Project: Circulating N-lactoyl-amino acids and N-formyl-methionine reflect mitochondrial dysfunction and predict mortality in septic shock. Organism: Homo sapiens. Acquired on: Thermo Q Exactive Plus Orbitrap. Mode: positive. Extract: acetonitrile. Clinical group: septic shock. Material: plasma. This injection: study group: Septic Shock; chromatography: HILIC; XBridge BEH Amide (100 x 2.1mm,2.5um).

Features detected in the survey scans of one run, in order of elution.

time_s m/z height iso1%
84 138.066 7.2e5 -
84 124.040 2.1e5 -
86 113.071 4.0e5 -
87 96.044 1.1e6 -
87 285.124 1.0e6 -
87 284.116 9.7e5 -
87 110.060 9.5e5 -
87 80.050 8.9e5 -
87 142.123 7.9e5 -
87 166.086 6.3e5 -
87 317.269 6.2e5 -
87 93.070 5.9e5 -
87 130.086 5.1e5 -
87 577.482 4.9e5 -
87 297.242 3.9e5 -
87 149.060 3.4e5 -
87 118.065 3.2e5 -
87 128.107 2.4e5 -
88 283.108 1.0e6 -
88 172.133 9.7e5 -
88 299.139 8.0e5 -
88 140.107 4.7e5 -
88 300.134 3.9e5 -
88 131.107 3.9e5 -
88 191.164 3.7e5 -
88 155.107 3.3e5 -
88 858.598 2.6e5 -
88 227.164 2.6e5 -
88 98.984 2.0e5 -
89 92.731 1.0e6 -
89 790.574 1.0e6 57
89 262.038 9.0e5 -
89 273.054 7.2e5 -
89 860.616 5.2e5 51
89 830.568 5.0e5 -
89 92.843 4.7e5 -
89 279.065 4.2e5 -
89 325.248 4.0e5 -
89 848.652 3.2e5 -
89 92.508 3.1e5 -
